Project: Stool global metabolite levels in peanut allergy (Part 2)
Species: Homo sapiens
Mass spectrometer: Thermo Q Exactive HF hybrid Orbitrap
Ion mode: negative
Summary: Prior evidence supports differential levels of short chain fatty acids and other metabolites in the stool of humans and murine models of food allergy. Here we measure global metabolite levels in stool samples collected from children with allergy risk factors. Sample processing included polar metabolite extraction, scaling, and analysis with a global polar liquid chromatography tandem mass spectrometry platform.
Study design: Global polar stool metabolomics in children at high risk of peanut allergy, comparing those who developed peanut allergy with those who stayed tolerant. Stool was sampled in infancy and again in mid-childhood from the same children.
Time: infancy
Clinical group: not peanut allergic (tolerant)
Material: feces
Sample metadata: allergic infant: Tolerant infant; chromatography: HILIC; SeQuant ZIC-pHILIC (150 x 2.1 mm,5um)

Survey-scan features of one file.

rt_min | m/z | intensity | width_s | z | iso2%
11.94 | 125.024 | 9.9e4 | 17 | - | -
11.94 | 142.050 | 8.0e4 | 24 | - | -
11.94 | 80.011 | 6.0e4 | 30 | - | -
11.94 | 142.497 | 5.6e4 | 21 | - | -
11.97 | 90.970 | 2.4e5 | 46 | - | -
11.97 | 116.048 | 1.5e5 | 15 | - | -
11.97 | 103.039 | 1.1e5 | 19 | - | -
11.97 | 111.008 | 1.0e5 | 19 | - | -
11.97 | 186.978 | 6.1e4 | 16 | - | -
11.97 | 274.104 | 4.5e4 | 16 | - | -
11.97 | 218.012 | 4.4e4 | 12 | - | -
11.97 | 99.044 | 4.4e4 | 14 | - | -
11.99 | 143.107 | 1.6e5 | 79 | - | -
11.99 | 154.011 | 1.4e5 | 11 | - | -
11.99 | 116.094 | 1.4e5 | 10 | - | -
11.99 | 115.076 | 1.1e5 | 36 | - | -
11.99 | 138.019 | 1.0e5 | 19 | - | -
11.99 | 308.099 | 8.2e4 | 16 | - | -
11.99 | 413.130 | 6.0e4 | 27 | - | -
11.99 | 479.157 | 5.7e4 | 10 | - | -
11.99 | 98.023 | 5.7e4 | 6 | - | -
11.99 | 239.067 | 5.2e4 | 14 | - | -
11.99 | 161.081 | 4.8e4 | 15 | - | -
11.99 | 241.092 | 4.3e4 | 13 | - | -
12.01 | 162.048 | 1.4e5 | 24 | - | -
12.01 | 146.997 | 1.3e5 | 10 | - | -
12.01 | 116.093 | 1.0e5 | 15 | - | -
12.01 | 205.035 | 1.0e5 | 22 | - | -
12.01 | 91.039 | 9.5e4 | 26 | - | -
12.01 | 189.040 | 8.7e4 | 18 | - | -
12.01 | 154.062 | 7.6e4 | 16 | - | -
12.01 | 219.051 | 7.0e4 | 51 | - | -
12.01 | 160.061 | 6.0e4 | 8 | - | -
12.01 | 203.019 | 5.5e4 | 11 | - | -
12.01 | 166.014 | 5.5e4 | 17 | - | -
12.01 | 235.170 | 5.0e4 | 17 | - | -
12.01 | 115.003 | 4.4e4 | 10 | - | -
12.01 | 180.059 | 4.3e4 | 11 | - | -
12.03 | 103.039 | 1.1e5 | 12 | - | -
12.03 | 132.002 | 1.0e5 | 14 | - | -
12.03 | 142.050 | 9.0e4 | 8 | - | -
12.03 | 281.088 | 7.2e4 | 21 | - | -
12.03 | 297.098 | 5.7e4 | 11 | - | -
12.03 | 156.030 | 5.4e4 | 19 | - | -
12.03 | 98.966 | 5.0e4 | 13 | - | -
12.03 | 225.051 | 4.0e4 | 11 | - | -
12.06 | 176.056 | 1.2e5 | 20 | - | -
12.06 | 147.062 | 8.1e4 | 11 | - | -
12.06 | 132.002 | 7.5e4 | 13 | - | -
12.06 | 317.054 | 7.1e4 | 14 | - | -
12.06 | 132.057 | 6.5e4 | 11 | - | -
12.06 | 114.055 | 4.8e4 | 7 | - | -
12.06 | 122.024 | 4.4e4 | 7 | - | -
12.06 | 327.104 | 4.1e4 | 12 | - | -
12.08 | 271.046 | 1.3e5 | 14 | 1 | -
12.08 | 159.029 | 1.0e5 | 6 | - | -
12.08 | 90.027 | 8.3e4 | 31 | - | -
12.08 | 224.023 | 7.2e4 | 14 | - | -
12.08 | 253.119 | 6.5e4 | 13 | - | -
12.08 | 163.006 | 6.4e4 | 9 | - | -
12.08 | 95.979 | 5.9e4 | 16 | - | -
12.08 | 236.077 | 5.7e4 | 14 | - | -
12.08 | 243.051 | 5.6e4 | 17 | - | -
12.08 | 129.055 | 5.1e4 | 25 | - | -
12.08 | 343.113 | 4.6e4 | 13 | - | -
12.08 | 352.997 | 4.5e4 | 14 | - | -
12.08 | 304.115 | 4.3e4 | 21 | - | -
12.11 | 93.033 | 1.9e5 | 21 | - | -
12.11 | 228.171 | 1.8e5 | 17 | 1 | -
12.11 | 248.023 | 1.3e5 | 13 | - | -
12.11 | 315.039 | 9.0e4 | 17 | - | -
12.11 | 166.054 | 8.7e4 | 12 | - | -
12.11 | 74.993 | 7.7e4 | 46 | - | -
12.11 | 239.056 | 7.5e4 | 9 | - | -
12.11 | 115.076 | 7.4e4 | 10 | - | -
12.11 | 446.151 | 6.7e4 | 9 | - | -
12.11 | 89.039 | 5.9e4 | 14 | - | -
12.11 | 291.167 | 5.6e4 | 13 | - | -
12.11 | 264.073 | 5.4e4 | 10 | - | -
12.11 | 166.957 | 4.8e4 | 19 | - | -
12.11 | 165.040 | 4.5e4 | 10 | - | -
12.13 | 115.039 | 7.4e4 | 22 | - | -
12.13 | 211.024 | 7.3e4 | 12 | - | -
12.13 | 283.105 | 5.1e4 | 7 | - | -
12.13 | 310.114 | 4.7e4 | 9 | - | -
12.13 | 374.094 | 4.3e4 | 9 | - | -
12.13 | 199.170 | 4.3e4 | 19 | - | -
12.16 | 363.091 | 7.3e4 | 13 | - | -
12.16 | 243.048 | 6.8e4 | 17 | - | -
12.16 | 173.009 | 4.2e4 | 16 | - | -
12.16 | 132.066 | 4.0e4 | 4 | - | -
12.18 | 556.164 | 2.3e5 | 15 | 1 | -
12.18 | 559.198 | 1.4e5 | 10 | - | -
12.18 | 259.013 | 1.2e5 | 20 | - | -
12.18 | 111.019 | 8.6e4 | 32 | - | -
12.18 | 274.152 | 8.2e4 | 12 | - | -
12.18 | 216.051 | 6.8e4 | 10 | - | -
12.21 | 278.124 | 2.5e5 | 12 | - | -
12.21 | 473.151 | 1.5e5 | 10 | - | -
12.21 | 121.785 | 6.2e4 | 6 | - | -
12.26 | 73.017 | 2.3e5 | 20 | - | -
12.28 | 117.036 | 2.6e5 | 16 | - | -
12.28 | 117.295 | 2.5e5 | 19 | - | -
12.28 | 77.943 | 1.1e5 | 14 | - | -
12.28 | 98.990 | 7.9e4 | 19 | - | -
12.31 | 131.081 | 2.3e5 | 11 | - | -
12.31 | 235.046 | 2.2e5 | 15 | - | -
12.31 | 96.224 | 9.4e4 | 18 | - | -
12.31 | 77.774 | 9.1e4 | 18 | - | -
12.31 | 107.880 | 8.8e4 | 18 | - | -
12.31 | 184.479 | 8.6e4 | 9 | - | -
12.31 | 77.831 | 7.5e4 | 19 | - | -
12.33 | 156.998 | 2.4e5 | 10 | - | -
12.33 | 99.025 | 1.1e5 | 11 | - | -
12.33 | 86.361 | 9.6e4 | 16 | - | -
12.33 | 77.843 | 6.8e4 | 15 | - | -
12.33 | 77.566 | 6.3e4 | 16 | - | -
12.33 | 77.508 | 5.8e4 | 16 | - | -
12.35 | 107.881 | 1.1e5 | 16 | - | -
12.35 | 96.227 | 1.0e5 | 21 | - | -
12.35 | 86.365 | 9.8e4 | 16 | - | -
12.35 | 86.364 | 9.5e4 | 18 | - | -
12.35 | 77.945 | 9.4e4 | 14 | - | -
12.35 | 96.228 | 9.1e4 | 18 | - | -
12.35 | 77.786 | 8.5e4 | 8 | - | -
12.35 | 76.762 | 8.3e4 | 16 | - | -
12.35 | 76.753 | 7.9e4 | 16 | - | -
12.35 | 77.809 | 7.6e4 | 18 | - | -
12.35 | 76.797 | 7.6e4 | 14 | - | -
12.35 | 70.697 | 7.4e4 | 18 | - | -
12.35 | 80.241 | 7.2e4 | 14 | - | -
12.35 | 76.770 | 7.1e4 | 14 | - | -
12.35 | 76.821 | 6.8e4 | 16 | - | -
12.35 | 76.902 | 6.6e4 | 16 | - | -
12.37 | 246.145 | 1.9e5 | 14 | - | -
12.37 | 107.877 | 1.5e5 | 8 | - | -
12.37 | 96.222 | 1.0e5 | 15 | - | -
12.37 | 86.363 | 9.7e4 | 14 | - | -
12.37 | 70.694 | 9.6e4 | 11 | - | -
12.37 | 77.940 | 9.2e4 | 12 | - | -
12.37 | 77.938 | 7.9e4 | 11 | - | -
12.37 | 77.540 | 6.7e4 | 16 | - | -
12.37 | 74.259 | 6.5e4 | 12 | - | -
12.37 | 77.583 | 6.5e4 | 16 | - | -
12.37 | 77.543 | 6.4e4 | 16 | - | -
12.37 | 77.545 | 6.2e4 | 16 | - | -
12.37 | 77.519 | 5.7e4 | 16 | - | -
12.37 | 74.280 | 4.8e4 | 16 | - | -
12.39 | 516.204 | 1.9e5 | 8 | - | -
12.39 | 77.941 | 9.6e4 | 16 | - | -
12.39 | 70.693 | 7.1e4 | 8 | - | -
12.41 | 489.146 | 2.5e5 | 16 | - | -
12.43 | 96.969 | 1.9e5 | 10 | - | -
12.43 | 77.943 | 1.3e5 | 9 | - | -
12.43 | 134.046 | 8.5e4 | 7 | - | -
12.46 | 100.011 | 1.9e5 | 8 | - | -
12.48 | 244.141 | 1.9e5 | 13 | - | -
12.48 | 335.146 | 4.3e4 | 7 | - | -
12.50 | 129.018 | 1.3e5 | 7 | - | -
12.50 | 73.040 | 1.2e5 | 6 | - | -
12.50 | 165.055 | 1.1e5 | 12 | - | -
12.52 | 82.502 | 1.7e5 | 17 | - | -
12.52 | 258.038 | 1.7e5 | 11 | - | -
12.52 | 223.028 | 1.2e5 | 16 | - | -
12.52 | 74.024 | 1.2e5 | 7 | - | -
12.52 | 363.090 | 1.1e5 | 21 | - | -
12.52 | 134.960 | 9.3e4 | 11 | - | -
12.52 | 77.946 | 4.6e4 | 7 | - | -
12.55 | 131.034 | 1.2e5 | 20 | - | -
12.55 | 255.233 | 1.1e5 | 17 | - | -
12.55 | 110.984 | 1.1e5 | 9 | - | -
12.55 | 91.039 | 1.0e5 | 8 | - | -
12.55 | 281.088 | 1.0e5 | 12 | - | -
12.55 | 111.019 | 9.8e4 | 11 | - | -
12.55 | 111.019 | 8.1e4 | 17 | - | -
12.55 | 87.008 | 7.5e4 | 9 | - | -
12.55 | 90.026 | 7.0e4 | 18 | - | -
12.55 | 117.068 | 6.9e4 | 4 | - | -
12.55 | 321.988 | 6.2e4 | 7 | - | -
12.57 | 274.104 | 1.6e5 | 15 | - | -
12.57 | 558.251 | 1.5e5 | 13 | - | -
12.57 | 683.224 | 1.1e5 | 13 | - | -
12.57 | 162.048 | 9.7e4 | 7 | - | -
12.57 | 89.038 | 7.7e4 | 9 | - | -
12.57 | 71.013 | 7.4e4 | 17 | - | -
12.57 | 235.170 | 6.8e4 | 22 | - | -
12.57 | 132.029 | 5.9e4 | 8 | - | -
12.57 | 85.028 | 5.8e4 | 4 | - | -
12.57 | 138.019 | 5.1e4 | 6 | - | -
12.57 | 116.929 | 5.0e4 | 8 | - | -
12.57 | 125.023 | 4.4e4 | 8 | - | -
12.59 | 243.048 | 1.3e5 | 13 | - | -
12.59 | 323.098 | 1.2e5 | 25 | - | -
12.59 | 182.004 | 9.2e4 | 5 | - | -
12.59 | 95.979 | 6.6e4 | 21 | - | -
12.59 | 508.131 | 6.1e4 | 8 | - | -
12.59 | 171.138 | 6.1e4 | 28 | - | -
12.59 | 343.114 | 5.5e4 | 6 | - | -
12.59 | 118.050 | 5.1e4 | 7 | - | -
12.59 | 128.034 | 5.1e4 | 7 | - | -
12.59 | 96.976 | 4.9e4 | 31 | - | -
12.59 | 358.162 | 4.7e4 | 7 | - | -
12.59 | 93.000 | 4.3e4 | 4 | - | -
12.59 | 134.046 | 4.3e4 | 4 | - | -
12.59 | 287.944 | 4.0e4 | 14 | - | -
12.59 | 94.996 | 4.0e4 | 6 | - | -
12.59 | 249.934 | 4.0e4 | 9 | - | -
12.62 | 115.075 | 1.0e5 | 8 | - | -
12.62 | 173.008 | 9.8e4 | 12 | - | -
12.62 | 103.039 | 7.8e4 | 12 | - | -
12.62 | 187.996 | 6.5e4 | 14 | - | -
12.62 | 146.056 | 6.3e4 | 12 | - | -
12.62 | 119.034 | 6.0e4 | 12 | - | -
12.62 | 148.033 | 4.9e4 | 10 | - | -
12.62 | 115.039 | 4.7e4 | 17 | - | -
12.62 | 103.998 | 4.3e4 | 8 | - | -
12.64 | 121.029 | 1.7e5 | 16 | - | -
12.64 | 167.996 | 8.3e4 | 9 | - | -
12.64 | 110.984 | 8.2e4 | 15 | - | -
12.64 | 162.048 | 7.5e4 | 10 | - | -
12.64 | 80.011 | 5.9e4 | 20 | - | -
12.64 | 98.966 | 5.0e4 | 5 | - | -
12.64 | 359.066 | 4.7e4 | 14 | - | -
12.64 | 164.071 | 4.4e4 | 12 | - | -
12.64 | 215.056 | 4.1e4 | 8 | - | -
12.66 | 74.993 | 8.8e4 | 17 | - | -
12.66 | 134.960 | 8.7e4 | 10 | - | -
12.66 | 535.152 | 7.3e4 | 10 | - | -
12.66 | 242.052 | 7.2e4 | 8 | - | -
12.66 | 308.099 | 6.4e4 | 17 | - | -
12.66 | 175.024 | 6.1e4 | 22 | - | -
12.66 | 283.264 | 5.8e4 | 77 | - | -
12.66 | 258.029 | 5.1e4 | 10 | - | -
12.66 | 377.072 | 5.1e4 | 14 | - | -
12.66 | 268.086 | 4.6e4 | 10 | - | -
12.66 | 115.039 | 4.6e4 | 13 | - | -
12.66 | 182.008 | 4.5e4 | 6 | - | -
12.66 | 156.942 | 4.4e4 | 37 | - | -
12.66 | 165.019 | 4.2e4 | 14 | - | -
12.66 | 365.018 | 4.0e4 | 12 | - | -
12.66 | 313.140 | 4.0e4 | 11 | - | -
12.68 | 199.019 | 1.2e5 | 9 | - | -
12.68 | 255.233 | 7.6e4 | 107 | - | -
12.68 | 165.055 | 6.4e4 | 24 | - | -
12.68 | 245.938 | 5.6e4 | 16 | - | -
12.68 | 94.963 | 5.0e4 | 28 | - | -
12.68 | 128.035 | 4.6e4 | 11 | - | -
12.68 | 114.055 | 4.4e4 | 16 | - | -
12.68 | 76.969 | 4.2e4 | 85 | - | -
12.70 | 260.125 | 1.8e5 | 15 | 1 | -
12.70 | 131.071 | 5.1e4 | 21 | - | -
12.70 | 515.126 | 4.4e4 | 11 | - | -
12.70 | 93.000 | 4.3e4 | 35 | - | -
12.70 | 199.170 | 4.2e4 | 26 | - | -
12.72 | 145.014 | 2.0e5 | 17 | - | -
12.72 | 87.008 | 6.9e4 | 41 | - | -
12.72 | 117.319 | 6.8e4 | 6 | - | -
12.72 | 318.130 | 6.7e4 | 23 | 1 | -
12.72 | 98.966 | 4.9e4 | 14 | - | -
12.72 | 271.104 | 4.6e4 | 14 | - | -
12.72 | 119.034 | 4.5e4 | 8 | - | -
12.74 | 125.024 | 5.0e4 | 11 | - | -
12.76 | 163.024 | 2.7e5 | 14 | - | -
12.76 | 259.013 | 1.3e5 | 32 | - | -
12.76 | 91.039 | 8.6e4 | 24 | - | -
12.76 | 232.028 | 8.5e4 | 14 | - | -
12.76 | 89.008 | 7.8e4 | 34 | - | -
12.76 | 123.901 | 4.8e4 | 19 | - | -
12.78 | 191.019 | 8.5e4 | 22 | - | -
12.78 | 273.157 | 7.7e4 | 17 | - | -
12.78 | 103.039 | 6.0e4 | 12 | - | -
12.80 | 121.029 | 1.2e5 | 17 | - | -
12.80 | 103.021 | 1.1e5 | 5 | - | -
12.80 | 122.967 | 4.8e4 | 14 | - | -
12.80 | 128.035 | 4.1e4 | 42 | - | -
12.83 | 403.120 | 7.5e4 | 16 | - | -
12.85 | 513.110 | 1.8e5 | 21 | 1 | -
12.85 | 103.021 | 1.4e5 | 10 | - | -
12.85 | 101.060 | 8.7e4 | 34 | - | -
12.85 | 178.072 | 7.7e4 | 14 | - | -
12.85 | 123.027 | 4.9e4 | 5 | - | -
12.87 | 256.051 | 1.8e5 | 18 | 2 | -
12.87 | 115.076 | 1.0e5 | 22 | - | -
12.87 | 113.023 | 8.7e4 | 34 | - | -
12.87 | 389.124 | 8.3e4 | 23 | 1 | -
12.87 | 131.034 | 7.1e4 | 10 | - | -
12.87 | 71.013 | 5.8e4 | 21 | - | -
12.89 | 111.019 | 7.1e4 | 22 | - | -
12.89 | 239.016 | 6.3e4 | 10 | - | -
12.89 | 445.119 | 5.3e4 | 14 | 1 | -
12.89 | 194.058 | 4.9e4 | 17 | 2 | -
12.89 | 362.107 | 4.7e4 | 14 | - | -
12.89 | 179.001 | 4.1e4 | 14 | - | -
12.89 | 110.984 | 3.9e4 | 22 | - | -
12.92 | 247.031 | 1.3e5 | 13 | - | -
12.92 | 129.055 | 4.2e4 | 21 | - | -
12.94 | 95.979 | 6.1e4 | 17 | - | -
12.96 | 473.151 | 5.9e4 | 30 | 1 | -
12.96 | 80.011 | 5.4e4 | 15 | - | -
12.96 | 131.071 | 4.5e4 | 12 | - | -
12.96 | 134.960 | 4.5e4 | 13 | - | -
12.96 | 255.135 | 4.4e4 | 16 | - | -
12.98 | 102.984 | 2.4e5 | 6 | - | -
12.98 | 260.136 | 9.4e4 | 15 | 1 | -
12.98 | 147.029 | 7.4e4 | 10 | - | -
12.98 | 148.991 | 7.3e4 | 10 | - | -
12.98 | 165.055 | 6.5e4 | 36 | - | -
12.98 | 98.966 | 4.9e4 | 27 | - | -
13.00 | 103.022 | 2.3e5 | 13 | - | -
13.00 | 219.062 | 1.1e5 | 13 | - | -
13.00 | 95.979 | 6.1e4 | 17 | - | -
13.02 | 75.008 | 4.2e4 | 137 | - | -
13.04 | 102.984 | 1.6e5 | 5 | - | -
13.04 | 89.008 | 6.8e4 | 18 | - | -
13.04 | 148.991 | 6.4e4 | 8 | - | -
13.07 | 74.993 | 1.2e5 | 18 | - | -
13.07 | 143.034 | 8.5e4 | 45 | - | -
13.07 | 115.003 | 7.6e4 | 5 | - | -
13.07 | 349.161 | 7.1e4 | 17 | 1 | -
13.07 | 260.089 | 5.9e4 | 17 | - | -
13.07 | 172.957 | 4.8e4 | 36 | - | -
13.07 | 92.021 | 4.4e4 | 20 | - | -
13.07 | 200.986 | 4.2e4 | 14 | - | -
13.07 | 174.985 | 3.9e4 | 22 | - | -
13.09 | 333.059 | 7.5e4 | 13 | - | -
13.11 | 131.034 | 7.1e4 | 13 | - | -
13.11 | 147.029 | 6.8e4 | 8 | - | -
13.11 | 146.045 | 6.1e4 | 7 | - | -
13.13 | 91.039 | 8.5e4 | 13 | - | -
13.13 | 98.024 | 4.7e4 | 23 | - | -
13.13 | 134.960 | 4.6e4 | 16 | - | -
13.13 | 122.967 | 4.5e4 | 17 | - | -
13.13 | 164.071 | 4.2e4 | 39 | - | -
13.15 | 71.013 | 5.2e4 | 9 | - | -
13.15 | 307.151 | 4.4e4 | 14 | - | -
13.17 | 202.119 | 2.4e5 | 13 | 1 | -
13.17 | 259.141 | 4.6e4 | 14 | - | -
13.19 | 190.035 | 9.9e4 | 10 | 1 | -
13.19 | 131.071 | 4.4e4 | 16 | - | -
13.22 | 230.126 | 1.1e5 | 15 | 1 | -
13.22 | 89.039 | 6.9e4 | 21 | - | -
13.24 | 175.024 | 5.0e4 | 18 | - | -
13.26 | 132.986 | 1.4e5 | 19 | - | -
13.28 | 513.109 | 1.8e5 | 18 | 1 | 6
13.28 | 131.034 | 6.6e4 | 58 | - | -
13.28 | 188.939 | 4.3e4 | 31 | - | -
13.30 | 111.019 | 6.0e4 | 22 | - | -
13.30 | 156.942 | 4.0e4 | 17 | - | -
13.32 | 165.019 | 9.4e4 | 17 | 1 | -
13.32 | 129.999 | 7.4e4 | 6 | - | -
13.32 | 71.013 | 5.0e4 | 44 | - | -
13.35 | 302.147 | 5.3e4 | 14 | - | -
13.35 | 129.055 | 4.0e4 | 8 | 1 | -
13.39 | 129.999 | 8.7e4 | 10 | - | -
13.39 | 166.957 | 8.3e4 | 50 | - | -
13.39 | 355.088 | 4.7e4 | 19 | - | -
13.39 | 74.024 | 4.7e4 | 30 | - | -
13.39 | 92.021 | 4.4e4 | 30 | - | -
13.39 | 353.073 | 4.1e4 | 22 | - | -
13.39 | 94.963 | 4.0e4 | 29 | - | -
13.41 | 192.051 | 4.5e4 | 12 | - | -
13.41 | 131.071 | 4.5e4 | 20 | - | -
13.41 | 174.985 | 3.9e4 | 91 | - | -
13.43 | 261.007 | 1.6e5 | 20 | 1 | -
13.43 | 113.024 | 6.5e4 | 15 | - | -
13.43 | 89.039 | 6.3e4 | 13 | - | -
13.43 | 371.044 | 5.0e4 | 30 | 1 | -
13.43 | 566.157 | 4.5e4 | 23 | - | -
13.45 | 203.067 | 1.2e5 | 14 | 1 | -
13.47 | 103.039 | 6.1e4 | 26 | - | -
13.47 | 122.967 | 6.0e4 | 23 | - | -
13.49 | 217.119 | 1.8e5 | 14 | - | -
13.49 | 115.076 | 9.1e4 | 61 | - | -
13.49 | 171.138 | 5.4e4 | 36 | 1 | -
13.51 | 185.009 | 1.6e5 | 14 | - | -
13.51 | 242.051 | 6.8e4 | 18 | - | -
13.51 | 111.019 | 5.6e4 | 31 | - | -
13.54 | 89.038 | 5.8e4 | 7 | - | -
13.56 | 274.141 | 2.4e5 | 14 | - | -
13.56 | 245.125 | 1.1e5 | 15 | - | -
13.56 | 98.966 | 3.9e4 | 29 | - | -
13.60 | 134.960 | 4.1e4 | 40 | - | -
13.62 | 92.021 | 4.5e4 | 42 | - | -
13.62 | 129.055 | 4.1e4 | 19 | - | -
13.64 | 182.996 | 9.8e4 | 15 | - | -
13.64 | 91.039 | 8.6e4 | 32 | - | -
13.64 | 140.965 | 4.7e4 | 19 | - | -
13.64 | 131.071 | 4.5e4 | 14 | - | -
13.66 | 95.979 | 8.7e4 | 108 | 1 | -
13.66 | 89.039 | 6.6e4 | 9 | - | -
13.70 | 113.024 | 6.6e4 | 24 | - | -
13.72 | 89.038 | 6.4e4 | 13 | - | -
13.74 | 89.008 | 6.6e4 | 8 | - | -
13.74 | 93.000 | 4.0e4 | 25 | - | -
13.76 | 91.039 | 8.9e4 | 9 | - | -
13.76 | 87.008 | 7.6e4 | 50 | - | -
13.76 | 165.055 | 5.2e4 | 36 | - | -
13.79 | 157.123 | 1.4e5 | 91 | - | -
13.79 | 317.146 | 7.2e4 | 14 | 1 | -
13.81 | 103.039 | 6.3e4 | 15 | - | -
